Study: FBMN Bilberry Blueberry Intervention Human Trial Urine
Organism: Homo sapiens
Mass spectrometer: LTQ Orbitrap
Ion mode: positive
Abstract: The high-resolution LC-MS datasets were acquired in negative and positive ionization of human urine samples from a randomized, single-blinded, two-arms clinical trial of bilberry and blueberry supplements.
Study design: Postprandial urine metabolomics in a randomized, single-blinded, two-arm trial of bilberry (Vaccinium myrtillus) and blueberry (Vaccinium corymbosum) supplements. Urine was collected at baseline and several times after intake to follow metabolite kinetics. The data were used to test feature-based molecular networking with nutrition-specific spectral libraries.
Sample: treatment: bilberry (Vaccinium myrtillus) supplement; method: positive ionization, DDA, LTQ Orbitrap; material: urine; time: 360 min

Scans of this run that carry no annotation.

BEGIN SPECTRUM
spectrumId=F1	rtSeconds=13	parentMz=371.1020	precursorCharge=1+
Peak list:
• 94.879 [8.04]
• 94.883 [6.26]
• 120.082 [10.83]
• 130.825 [11.85]
• 130.841 [8.75]
• 130.855 [7.87]
• 130.904 [7.32]
• 130.912 [10.53]
• 130.922 [9.06]
• 130.933 [5.92]
• 130.951 [9.50]
• 131.027 [6.81]
• 168.143 [8.04]
• 195.813 [7.34]
• 200.248 [18.21]
• 262.722 [13.32]
• 270.183 [12.93]
• 322.968 [6.04]
• 340.938 [40.11]
• 343.146 [12.71]
• 352.892 [17.64]
• 355.070 [100.00]
END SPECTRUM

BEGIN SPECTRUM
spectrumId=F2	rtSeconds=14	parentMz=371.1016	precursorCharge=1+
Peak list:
• 94.883 [8.92]
• 120.087 [13.24]
• 130.841 [15.84]
• 130.870 [8.88]
• 130.886 [7.24]
• 130.894 [11.75]
• 130.930 [9.37]
• 130.942 [8.37]
• 130.991 [5.88]
• 168.141 [7.75]
• 172.926 [6.90]
• 200.250 [16.15]
• 262.720 [10.13]
• 270.197 [13.82]
• 323.152 [9.11]
• 323.283 [8.96]
• 340.895 [43.24]
• 340.936 [7.30]
• 343.142 [14.12]
• 348.936 [6.35]
• 352.906 [13.21]
• 355.070 [100.00]
END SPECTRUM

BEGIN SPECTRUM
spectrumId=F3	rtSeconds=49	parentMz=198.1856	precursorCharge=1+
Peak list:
• 84.960 [55.71]
• 114.955 [2.57]
• 124.940 [2.14]
• 142.950 [3.20]
• 154.950 [13.99]
• 170.024 [4.25]
• 170.945 [100.00]
• 188.956 [23.14]
END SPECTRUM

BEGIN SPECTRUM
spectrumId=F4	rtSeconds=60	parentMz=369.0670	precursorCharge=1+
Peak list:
• 130.877 [2.12]
• 136.048 [16.53]
• 142.948 [6.73]
• 200.247 [2.98]
• 249.107 [16.20]
• 256.008 [100.00]
• 262.725 [2.27]
• 270.162 [2.59]
• 340.907 [7.03]
• 343.150 [2.29]
• 352.863 [2.63]
END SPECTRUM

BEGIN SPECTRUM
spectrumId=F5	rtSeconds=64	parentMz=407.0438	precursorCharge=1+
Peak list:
• 120.079 [6.47]
• 130.847 [4.08]
• 130.855 [5.83]
• 130.906 [4.80]
• 130.952 [3.98]
• 168.147 [3.07]
• 170.973 [3.38]
• 172.912 [4.21]
• 200.242 [8.30]
• 215.016 [100.00]
• 231.085 [11.07]
• 262.728 [5.68]
• 270.177 [7.24]
• 323.066 [3.51]
• 323.192 [3.33]
• 340.855 [4.93]
• 340.885 [21.36]
• 343.153 [6.63]
• 348.926 [3.20]
• 352.886 [7.31]
• 370.999 [3.32]
• 389.020 [12.94]
END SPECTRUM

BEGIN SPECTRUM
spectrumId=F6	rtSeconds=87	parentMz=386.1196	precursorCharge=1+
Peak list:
• 120.068 [7.87]
• 130.836 [5.83]
• 130.880 [5.33]
• 130.897 [3.01]
• 130.926 [4.59]
• 130.938 [4.78]
• 130.970 [3.38]
• 138.960 [2.98]
• 142.890 [4.84]
• 150.056 [2.94]
• 170.974 [3.50]
• 200.243 [6.57]
• 262.713 [4.30]
• 270.152 [6.51]
• 323.142 [3.86]
• 326.087 [100.00]
• 340.760 [5.58]
• 340.853 [11.18]
• 340.889 [12.92]
• 343.141 [5.87]
• 348.931 [3.67]
• 352.852 [7.75]
END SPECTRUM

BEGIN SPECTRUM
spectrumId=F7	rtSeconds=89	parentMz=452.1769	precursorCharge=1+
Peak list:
• 120.057 [4.13]
• 130.841 [5.28]
• 130.854 [4.24]
• 130.869 [6.21]
• 130.878 [5.99]
• 130.911 [4.62]
• 142.883 [3.72]
• 145.050 [26.39]
• 168.146 [3.85]
• 200.245 [9.01]
• 262.725 [4.50]
• 270.135 [4.68]
• 321.082 [100.00]
• 323.091 [3.68]
• 340.830 [4.57]
• 340.888 [24.16]
• 340.943 [3.92]
• 343.151 [8.79]
• 348.897 [4.09]
• 352.760 [4.03]
• 352.813 [5.50]
• 434.111 [6.69]
END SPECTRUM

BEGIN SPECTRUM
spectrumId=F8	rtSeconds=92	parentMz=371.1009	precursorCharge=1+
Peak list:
• 93.870 [8.25]
• 94.870 [7.29]
• 120.068 [12.02]
• 130.830 [10.87]
• 130.859 [14.29]
• 130.906 [15.72]
• 130.933 [7.82]
• 130.961 [12.18]
• 131.005 [9.28]
• 142.888 [10.27]
• 168.137 [7.25]
• 200.244 [20.87]
• 262.713 [9.68]
• 270.154 [11.28]
• 323.017 [7.68]
• 323.192 [8.70]
• 323.328 [7.20]
• 340.871 [51.56]
• 343.138 [12.76]
• 348.928 [8.40]
• 352.860 [14.89]
• 355.071 [100.00]
END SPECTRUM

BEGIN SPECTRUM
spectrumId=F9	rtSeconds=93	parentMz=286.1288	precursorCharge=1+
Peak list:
• 120.063 [6.63]
• 130.856 [5.33]
• 130.862 [6.46]
• 130.878 [6.18]
• 130.903 [6.20]
• 130.928 [5.34]
• 153.041 [6.11]
• 155.045 [5.83]
• 177.068 [100.00]
• 200.244 [9.67]
• 210.048 [10.60]
• 262.728 [7.78]
• 269.113 [42.48]
• 270.135 [9.30]
END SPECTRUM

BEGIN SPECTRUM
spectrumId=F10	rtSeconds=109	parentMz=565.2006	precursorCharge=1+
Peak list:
• 151.062 [23.89]
• 195.787 [4.03]
• 195.824 [5.28]
• 200.245 [10.71]
• 262.720 [8.67]
• 270.161 [11.40]
• 283.104 [100.00]
• 323.232 [5.58]
• 323.299 [5.40]
• 323.332 [6.18]
• 335.197 [4.21]
• 340.921 [31.47]
• 343.145 [9.06]
• 348.937 [8.17]
• 352.861 [11.85]
• 362.192 [11.43]
• 409.238 [6.03]
• 444.155 [4.28]
• 467.055 [11.51]
• 474.930 [7.48]
• 480.284 [6.20]
• 494.066 [3.91]
END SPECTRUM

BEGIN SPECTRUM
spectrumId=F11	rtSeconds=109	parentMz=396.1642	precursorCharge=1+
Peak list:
• 120.062 [3.07]
• 130.867 [2.26]
• 130.895 [3.89]
• 130.938 [2.23]
• 151.062 [60.64]
• 200.245 [3.39]
• 262.708 [2.64]
• 270.141 [3.58]
• 283.104 [100.00]
• 340.879 [2.27]
• 340.924 [9.06]
• 343.129 [3.04]
• 352.836 [3.59]
• 378.140 [21.04]
END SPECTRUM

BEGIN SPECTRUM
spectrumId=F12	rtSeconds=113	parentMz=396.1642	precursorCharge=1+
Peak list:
• 120.061 [11.22]
• 130.849 [8.53]
• 130.864 [7.11]
• 130.883 [9.73]
• 130.913 [10.21]
• 130.932 [7.35]
• 130.947 [8.56]
• 130.990 [6.41]
• 131.033 [6.23]
• 137.046 [7.34]
• 142.882 [6.51]
• 151.062 [64.26]
• 195.778 [7.62]
• 200.244 [11.33]
• 220.119 [9.76]
• 270.137 [13.45]
• 283.104 [100.00]
• 323.260 [8.39]
• 340.859 [35.16]
• 343.118 [12.73]
• 352.828 [16.36]
• 378.140 [24.18]
END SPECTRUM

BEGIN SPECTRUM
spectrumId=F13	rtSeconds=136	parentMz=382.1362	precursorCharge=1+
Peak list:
• 120.083 [4.59]
• 130.849 [2.64]
• 130.860 [4.07]
• 130.875 [3.40]
• 130.893 [2.56]
• 130.904 [4.00]
• 130.935 [3.98]
• 130.955 [2.71]
• 130.981 [2.88]
• 136.062 [100.00]
• 142.909 [3.77]
• 168.146 [2.38]
• 200.239 [7.51]
• 262.728 [4.88]
• 270.186 [6.74]
• 304.098 [2.63]
• 340.825 [2.65]
• 340.883 [17.48]
• 340.939 [2.62]
• 340.986 [2.42]
• 343.153 [4.66]
• 352.892 [7.85]
END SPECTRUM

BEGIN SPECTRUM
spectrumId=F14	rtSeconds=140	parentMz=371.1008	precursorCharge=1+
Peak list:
• 94.871 [8.33]
• 120.071 [12.32]
• 130.866 [8.71]
• 130.880 [10.58]
• 130.900 [12.25]
• 130.932 [11.12]
• 130.941 [8.60]
• 130.965 [7.88]
• 130.989 [9.64]
• 131.021 [6.44]
• 142.895 [9.78]
• 200.241 [16.13]
• 262.721 [12.89]
• 270.159 [17.14]
• 323.216 [6.99]
• 323.306 [9.05]
• 340.850 [11.52]
• 340.893 [43.53]
• 343.148 [13.87]
• 352.859 [14.37]
• 353.146 [13.01]
• 355.070 [100.00]
END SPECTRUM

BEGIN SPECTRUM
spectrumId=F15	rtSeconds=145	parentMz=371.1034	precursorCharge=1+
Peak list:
• 93.861 [5.21]
• 94.872 [11.46]
• 120.072 [13.44]
• 130.867 [6.27]
• 130.911 [9.51]
• 130.953 [6.15]
• 130.964 [10.45]
• 131.012 [6.50]
• 131.033 [5.52]
• 142.895 [8.96]
• 172.902 [5.51]
• 195.813 [5.77]
• 200.239 [11.15]
• 262.721 [11.57]
• 270.163 [14.43]
• 340.834 [6.17]
• 340.891 [33.64]
• 340.939 [7.06]
• 343.147 [12.96]
• 348.930 [6.03]
• 352.862 [12.73]
• 355.070 [100.00]
END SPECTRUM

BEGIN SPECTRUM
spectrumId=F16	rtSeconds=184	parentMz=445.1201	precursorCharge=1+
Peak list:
• 120.057 [11.86]
• 130.903 [13.34]
• 130.912 [9.47]
• 130.948 [18.68]
• 130.982 [13.61]
• 130.998 [9.98]
• 131.018 [9.00]
• 131.030 [10.46]
• 142.878 [9.70]
• 195.792 [12.07]
• 195.811 [10.38]
• 200.241 [15.19]
• 262.725 [10.78]
• 270.127 [17.86]
• 323.349 [8.38]
• 340.886 [42.48]
• 340.933 [8.97]
• 341.012 [9.67]
• 343.148 [15.66]
• 352.821 [20.74]
• 409.191 [12.78]
• 429.089 [100.00]
END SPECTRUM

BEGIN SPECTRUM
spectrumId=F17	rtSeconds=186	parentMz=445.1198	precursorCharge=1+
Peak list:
• 120.068 [16.09]
• 130.900 [13.02]
• 130.926 [10.39]
• 130.938 [14.00]
• 130.949 [7.65]
• 131.022 [9.56]
• 195.773 [10.36]
• 200.243 [16.91]
• 262.715 [13.89]
• 266.907 [7.59]
• 270.150 [18.92]
• 274.337 [7.67]
• 340.757 [8.17]
• 340.819 [10.33]
• 340.864 [48.66]
• 340.969 [8.33]
• 341.017 [16.83]
• 343.136 [19.42]
• 352.851 [21.20]
• 359.029 [9.06]
• 409.223 [13.75]
• 429.089 [100.00]
END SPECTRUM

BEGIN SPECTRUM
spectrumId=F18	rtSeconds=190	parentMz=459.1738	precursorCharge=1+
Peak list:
• 120.062 [7.57]
• 130.890 [4.61]
• 130.905 [6.01]
• 131.000 [4.45]
• 194.027 [10.17]
• 195.766 [5.47]
• 195.791 [4.48]
• 195.846 [5.41]
• 197.092 [37.92]
• 200.242 [10.37]
• 262.718 [6.64]
• 270.136 [11.79]
• 283.075 [20.50]
• 298.139 [5.30]
• 323.659 [4.35]
• 326.135 [100.00]
• 340.902 [25.15]
• 343.139 [6.35]
• 348.927 [4.45]
• 352.831 [9.87]
• 409.200 [7.03]
• 441.164 [15.15]
END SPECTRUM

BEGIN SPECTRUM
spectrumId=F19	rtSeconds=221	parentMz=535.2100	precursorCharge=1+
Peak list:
• 191.090 [7.42]
• 192.096 [27.37]
• 193.102 [11.64]
• 200.240 [2.17]
• 210.129 [100.00]
• 270.156 [2.38]
• 340.897 [6.13]
• 343.134 [2.65]
• 352.858 [2.21]
• 409.232 [2.14]
• 467.042 [3.43]
END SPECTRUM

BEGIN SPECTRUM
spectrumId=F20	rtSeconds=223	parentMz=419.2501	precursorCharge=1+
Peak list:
• 150.085 [2.45]
• 191.090 [7.57]
• 192.096 [28.32]
• 193.102 [11.68]
• 210.129 [100.00]
• 340.897 [4.08]
END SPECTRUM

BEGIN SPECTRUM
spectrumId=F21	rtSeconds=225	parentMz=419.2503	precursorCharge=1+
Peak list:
• 120.076 [4.16]
• 130.882 [5.53]
• 130.901 [4.92]
• 130.960 [4.28]
• 168.139 [4.03]
• 191.089 [6.96]
• 192.096 [22.09]
• 193.103 [9.52]
• 195.808 [4.11]
• 200.242 [7.86]
• 205.098 [4.90]
• 210.129 [100.00]
• 225.066 [5.74]
• 243.075 [12.31]
• 250.238 [3.72]
• 262.716 [6.56]
• 270.179 [4.32]
• 340.893 [17.76]
• 340.955 [4.44]
• 343.140 [6.38]
• 352.893 [4.21]
• 401.100 [4.69]
END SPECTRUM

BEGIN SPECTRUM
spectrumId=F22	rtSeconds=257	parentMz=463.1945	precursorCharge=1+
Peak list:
• 120.058 [3.84]
• 130.838 [2.88]
• 130.859 [4.21]
• 130.874 [2.26]
• 130.880 [2.83]
• 130.904 [2.83]
• 130.943 [2.55]
• 130.977 [3.16]
• 131.071 [2.23]
• 142.880 [2.23]
• 191.104 [32.15]
• 195.783 [2.54]
• 200.240 [4.61]
• 262.714 [5.07]
• 270.131 [6.03]
• 283.885 [2.20]
• 287.162 [100.00]
• 340.890 [15.14]
• 343.135 [4.11]
• 348.907 [2.35]
• 352.826 [5.91]
• 409.187 [3.85]
END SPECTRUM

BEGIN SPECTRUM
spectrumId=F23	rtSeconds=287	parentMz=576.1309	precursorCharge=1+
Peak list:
• 168.162 [5.80]
• 168.800 [5.87]
• 195.892 [6.55]
• 200.240 [15.06]
• 239.301 [8.63]
• 262.759 [5.90]
• 270.147 [19.85]
• 307.367 [6.76]
• 323.188 [6.17]
• 323.251 [8.70]
• 340.915 [50.10]
• 343.124 [14.62]
• 352.843 [20.67]
• 397.071 [100.00]
• 406.086 [6.03]
• 409.218 [9.88]
• 467.031 [24.18]
• 467.170 [6.65]
• 474.894 [10.83]
• 480.255 [12.47]
• 554.152 [6.72]
• 571.547 [31.25]
END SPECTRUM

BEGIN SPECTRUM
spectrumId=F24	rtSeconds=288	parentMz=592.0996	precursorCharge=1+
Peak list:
• 195.810 [7.26]
• 200.239 [15.61]
• 243.798 [6.76]
• 262.719 [14.51]
• 270.176 [16.72]
• 323.133 [6.91]
• 323.302 [7.70]
• 340.054 [7.94]
• 340.931 [52.54]
• 341.046 [12.08]
• 343.140 [17.80]
• 352.878 [13.20]
• 353.799 [7.88]
• 409.256 [10.12]
• 412.037 [30.15]
• 413.040 [100.00]
• 467.049 [28.03]
• 474.900 [12.18]
• 480.305 [11.90]
• 509.253 [7.10]
• 571.603 [28.25]
• 574.152 [8.78]
END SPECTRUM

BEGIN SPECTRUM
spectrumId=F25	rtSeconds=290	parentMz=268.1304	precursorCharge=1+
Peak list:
• 94.877 [11.63]
• 120.079 [14.53]
• 130.050 [15.05]
• 130.898 [10.92]
• 130.934 [8.11]
• 130.951 [9.38]
• 130.972 [9.32]
• 131.053 [17.76]
• 132.054 [22.41]
• 133.057 [17.93]
• 200.236 [13.27]
• 248.113 [8.10]
• 250.116 [36.52]
• 251.100 [100.00]
• 262.717 [10.29]
END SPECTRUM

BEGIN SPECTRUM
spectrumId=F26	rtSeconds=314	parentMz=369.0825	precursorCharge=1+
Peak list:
• 93.870 [4.97]
• 94.874 [5.91]
• 120.074 [6.85]
• 130.892 [3.89]
• 130.917 [4.10]
• 130.939 [7.10]
• 130.953 [5.16]
• 130.966 [4.43]
• 130.987 [3.90]
• 131.007 [4.42]
• 131.047 [3.87]
• 142.899 [4.87]
• 193.050 [100.00]
• 195.773 [6.22]
• 195.804 [3.87]
• 200.237 [7.06]
• 262.719 [8.74]
• 270.167 [9.05]
• 340.936 [23.80]
• 340.994 [4.13]
• 343.141 [8.21]
• 352.871 [7.93]
END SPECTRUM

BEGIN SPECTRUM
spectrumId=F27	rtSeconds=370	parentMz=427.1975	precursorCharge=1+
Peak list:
• 130.895 [11.11]
• 130.928 [10.80]
• 130.947 [8.54]
• 130.970 [10.89]
• 130.994 [8.43]
• 131.037 [13.31]
• 147.044 [13.04]
• 168.143 [9.23]
• 195.766 [12.07]
• 195.823 [9.39]
• 195.847 [11.34]
• 200.237 [16.78]
• 234.086 [9.83]
• 262.722 [12.35]
• 270.157 [9.09]
• 323.076 [100.00]
• 323.293 [10.02]
• 323.372 [10.28]
• 340.927 [49.88]
• 343.147 [14.31]
• 348.917 [8.93]
• 353.177 [7.69]
END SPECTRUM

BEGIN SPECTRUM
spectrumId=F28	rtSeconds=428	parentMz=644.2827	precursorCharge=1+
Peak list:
• 168.142 [6.62]
• 180.102 [16.71]
• 195.794 [11.82]
• 195.882 [9.99]
• 195.904 [8.27]
• 200.233 [13.55]
• 262.721 [13.23]
• 270.178 [14.37]
• 293.187 [27.47]
• 305.186 [100.00]
• 323.698 [7.54]
• 338.873 [6.76]
• 340.907 [37.23]
• 343.145 [14.18]
• 352.883 [10.56]
• 409.261 [11.29]
• 467.057 [21.72]
• 468.249 [90.58]
• 469.224 [7.56]
• 480.320 [7.04]
• 481.218 [8.22]
• 571.612 [22.24]
END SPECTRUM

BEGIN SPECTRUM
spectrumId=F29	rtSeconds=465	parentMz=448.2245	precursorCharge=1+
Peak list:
• 120.073 [7.07]
• 120.078 [6.42]
• 130.908 [9.78]
• 130.917 [8.82]
• 130.954 [7.79]
• 130.986 [6.70]
• 131.008 [9.22]
• 142.896 [6.21]
• 195.794 [7.92]
• 200.237 [11.89]
• 237.148 [62.26]
• 262.724 [8.08]
• 270.164 [11.02]
• 337.254 [15.81]
• 340.947 [32.23]
• 343.148 [10.83]
• 352.863 [9.72]
• 409.242 [8.72]
• 412.284 [86.04]
• 413.181 [100.00]
• 430.203 [9.70]
• 430.295 [66.89]
END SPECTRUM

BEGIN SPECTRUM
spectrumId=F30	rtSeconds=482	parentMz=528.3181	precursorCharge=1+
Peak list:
• 195.769 [8.83]
• 195.798 [8.04]
• 195.848 [7.60]
• 200.238 [10.55]
• 262.728 [7.36]
• 270.183 [9.08]
• 299.237 [36.47]
• 317.248 [20.00]
• 335.258 [100.00]
• 340.861 [6.27]
• 340.973 [34.94]
• 343.151 [10.68]
• 348.923 [6.85]
• 352.894 [9.41]
• 430.295 [26.20]
• 449.254 [21.94]
• 467.065 [17.99]
• 474.919 [6.35]
• 475.270 [19.13]
• 480.326 [8.41]
• 493.279 [15.52]
• 511.285 [12.20]
END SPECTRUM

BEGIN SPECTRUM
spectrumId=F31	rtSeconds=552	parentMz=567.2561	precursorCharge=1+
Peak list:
• 195.786 [4.50]
• 195.808 [5.18]
• 195.839 [5.00]
• 195.858 [4.70]
• 195.867 [4.65]
• 195.888 [5.26]
• 195.898 [4.89]
• 195.982 [3.97]
• 195.996 [5.20]
• 200.234 [7.95]
• 262.727 [7.78]
• 270.222 [8.12]
• 331.190 [8.18]
• 340.960 [22.20]
• 341.068 [3.79]
• 343.155 [7.15]
• 352.941 [7.84]
• 409.331 [5.68]
• 461.217 [100.00]
• 467.069 [11.71]
• 474.943 [5.32]
• 480.389 [5.93]
END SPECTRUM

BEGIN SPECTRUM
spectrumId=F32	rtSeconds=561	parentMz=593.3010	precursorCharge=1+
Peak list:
• 195.776 [3.64]
• 195.795 [2.67]
• 195.863 [2.80]
• 195.884 [3.05]
• 195.970 [2.43]
• 200.235 [4.60]
• 262.720 [3.79]
• 270.167 [4.78]
• 340.932 [6.57]
• 340.972 [9.75]
• 343.145 [4.79]
• 348.909 [2.52]
• 352.869 [4.46]
• 392.200 [100.00]
• 409.247 [3.09]
• 436.190 [24.90]
• 467.056 [6.01]
• 474.909 [3.45]
• 480.294 [2.69]
• 504.258 [3.35]
• 548.242 [57.08]
• 571.586 [7.54]
END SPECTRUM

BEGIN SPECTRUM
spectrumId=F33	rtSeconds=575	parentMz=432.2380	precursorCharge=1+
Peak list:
• 120.091 [10.17]
• 130.963 [8.73]
• 130.975 [7.56]
• 130.988 [12.62]
• 131.005 [14.55]
• 131.062 [13.13]
• 131.090 [8.45]
• 131.112 [9.52]
• 195.764 [8.11]
• 195.819 [14.51]
• 195.879 [8.93]
• 195.897 [12.61]
• 200.237 [15.66]
• 262.712 [8.99]
• 262.772 [6.85]
• 270.195 [13.82]
• 340.897 [7.34]
• 340.954 [42.09]
• 343.133 [14.04]
• 352.909 [8.95]
• 387.180 [100.00]
• 409.292 [8.53]
END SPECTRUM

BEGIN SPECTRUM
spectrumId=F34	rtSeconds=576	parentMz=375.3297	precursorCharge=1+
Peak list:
• 93.867 [15.41]
• 93.894 [13.42]
• 94.880 [13.79]
• 120.081 [14.56]
• 130.968 [11.67]
• 130.979 [11.30]
• 131.013 [13.01]
• 131.042 [10.83]
• 131.052 [9.47]
• 131.076 [10.88]
• 131.115 [10.27]
• 195.812 [17.72]
• 195.891 [15.09]
• 200.237 [16.06]
• 211.205 [23.88]
• 262.718 [12.15]
• 270.184 [14.48]
• 313.237 [100.00]
• 340.986 [47.92]
• 343.142 [15.28]
• 348.915 [9.64]
• 352.891 [14.27]
END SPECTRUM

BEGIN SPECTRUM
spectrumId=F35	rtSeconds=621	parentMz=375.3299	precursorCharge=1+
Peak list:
• 93.868 [6.17]
• 93.874 [6.54]
• 93.882 [5.23]
• 93.887 [6.60]
• 120.066 [6.51]
• 131.029 [7.28]
• 131.154 [6.37]
• 142.889 [5.47]
• 195.779 [6.55]
• 195.807 [6.87]
• 195.840 [6.64]
• 195.880 [7.01]
• 195.932 [5.26]
• 200.236 [9.71]
• 211.205 [26.98]
• 270.144 [8.07]
• 313.237 [100.00]
• 340.961 [5.74]
• 341.010 [26.81]
• 341.054 [5.61]
• 343.154 [6.60]
• 352.842 [10.85]
END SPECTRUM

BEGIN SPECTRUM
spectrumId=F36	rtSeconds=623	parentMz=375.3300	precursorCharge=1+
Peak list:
• 93.916 [6.45]
• 93.923 [5.95]
• 94.862 [7.30]
• 120.060 [10.53]
• 131.071 [6.37]
• 131.082 [6.84]
• 131.120 [6.34]
• 142.882 [7.59]
• 195.764 [7.37]
• 195.837 [6.77]
• 195.863 [8.34]
• 195.888 [8.31]
• 196.015 [6.03]
• 200.235 [11.72]
• 211.206 [30.35]
• 262.723 [8.45]
• 270.137 [11.44]
• 313.238 [100.00]
• 341.029 [27.59]
• 341.133 [6.52]
• 343.147 [7.90]
• 352.828 [10.47]
END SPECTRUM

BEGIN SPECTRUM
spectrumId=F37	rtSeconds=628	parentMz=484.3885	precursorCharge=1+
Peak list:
• 120.073 [14.66]
• 131.035 [11.02]
• 131.040 [12.51]
• 131.084 [10.77]
• 131.122 [13.71]
• 131.161 [10.33]
• 195.821 [15.41]
• 195.859 [13.00]
• 195.878 [12.19]
• 195.899 [11.79]
• 195.965 [19.21]
• 196.047 [11.17]
• 200.238 [23.03]
• 262.716 [14.36]
• 270.164 [21.39]
• 340.993 [56.20]
• 343.138 [15.39]
• 352.866 [17.80]
• 409.238 [13.35]
• 467.048 [25.76]
• 467.357 [100.00]
• 474.921 [11.54]
END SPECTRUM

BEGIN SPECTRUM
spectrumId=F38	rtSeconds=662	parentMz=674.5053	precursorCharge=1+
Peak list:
• 195.790 [4.30]
• 195.833 [5.78]
• 195.857 [5.51]
• 195.900 [6.14]
• 195.921 [5.96]
• 200.231 [9.15]
• 262.707 [7.10]
• 270.209 [5.18]
• 287.260 [8.18]
• 309.192 [5.17]
• 340.963 [22.23]
• 343.129 [8.07]
• 352.912 [5.31]
• 467.033 [12.89]
• 474.900 [7.26]
• 480.770 [7.54]
• 503.305 [7.78]
• 569.419 [4.93]
• 571.664 [8.47]
• 634.361 [4.75]
• 657.479 [100.00]
• 672.527 [16.37]
END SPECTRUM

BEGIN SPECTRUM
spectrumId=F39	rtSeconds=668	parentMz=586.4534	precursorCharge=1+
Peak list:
• 195.772 [7.18]
• 195.807 [5.67]
• 195.859 [4.39]
• 195.890 [3.85]
• 195.926 [6.83]
• 196.005 [5.26]
• 200.232 [7.72]
• 262.716 [5.67]
• 270.163 [8.01]
• 340.980 [3.85]
• 341.024 [21.23]
• 343.138 [5.89]
• 348.926 [4.54]
• 352.866 [7.86]
• 409.242 [5.07]
• 415.255 [7.65]
• 467.044 [9.98]
• 474.924 [5.83]
• 480.288 [4.42]
• 481.373 [3.55]
• 569.426 [100.00]
• 571.581 [13.92]
END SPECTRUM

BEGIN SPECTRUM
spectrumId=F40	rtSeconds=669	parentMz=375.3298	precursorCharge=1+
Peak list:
• 93.868 [13.32]
• 93.878 [13.89]
• 93.934 [11.08]
• 94.872 [10.19]
• 120.073 [11.86]
• 131.030 [11.90]
• 131.075 [18.18]
• 131.165 [13.17]
• 195.785 [15.47]
• 195.798 [14.51]
• 195.842 [16.28]
• 195.878 [10.61]
• 195.954 [15.56]
• 200.234 [18.36]
• 211.206 [25.49]
• 262.719 [11.14]
• 270.156 [10.47]
• 270.172 [9.83]
• 313.238 [100.00]
• 341.020 [49.37]
• 343.140 [10.16]
• 352.867 [13.33]
END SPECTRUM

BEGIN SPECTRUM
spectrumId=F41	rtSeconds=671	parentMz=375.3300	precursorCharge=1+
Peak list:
• 93.864 [11.09]
• 93.901 [8.64]
• 93.922 [10.60]
• 93.949 [8.83]
• 94.888 [10.99]
• 120.094 [9.91]
• 131.028 [13.11]
• 131.070 [8.23]
• 131.104 [9.36]
• 195.800 [8.53]
• 195.809 [8.61]
• 195.829 [8.34]
• 195.856 [10.53]
• 195.870 [8.80]
• 200.232 [17.66]
• 211.207 [16.00]
• 262.707 [12.82]
• 270.210 [14.28]
• 313.238 [100.00]
• 341.011 [38.23]
• 343.126 [11.80]
• 352.926 [11.49]
END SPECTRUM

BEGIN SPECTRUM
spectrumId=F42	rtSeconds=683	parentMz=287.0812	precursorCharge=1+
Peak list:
• 93.859 [8.38]
• 93.867 [10.43]
• 93.878 [10.55]
• 93.891 [12.21]
• 93.918 [10.03]
• 93.936 [10.63]
• 94.878 [10.31]
• 120.080 [16.05]
• 131.021 [10.51]
• 131.087 [10.63]
• 131.112 [8.74]
• 131.145 [10.28]
• 177.068 [100.00]
• 195.797 [12.82]
• 195.859 [16.70]
• 195.889 [10.03]
• 195.909 [12.73]
• 195.937 [8.21]
• 196.012 [10.98]
• 200.231 [17.85]
• 270.179 [16.85]
END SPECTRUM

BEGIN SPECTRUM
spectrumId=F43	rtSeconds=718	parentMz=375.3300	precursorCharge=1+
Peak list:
• 93.875 [16.77]
• 93.885 [13.95]
• 93.891 [10.96]
• 93.902 [8.99]
• 130.996 [15.15]
• 131.025 [9.80]
• 131.040 [12.57]
• 131.096 [9.34]
• 131.109 [13.26]
• 131.157 [10.80]
• 168.140 [9.78]
• 195.844 [17.43]
• 195.933 [11.62]
• 195.954 [11.19]
• 200.235 [17.13]
• 211.205 [20.09]
• 262.719 [14.05]
• 313.238 [100.00]
• 341.013 [53.17]
• 343.145 [15.39]
• 348.917 [10.00]
• 353.225 [11.07]
END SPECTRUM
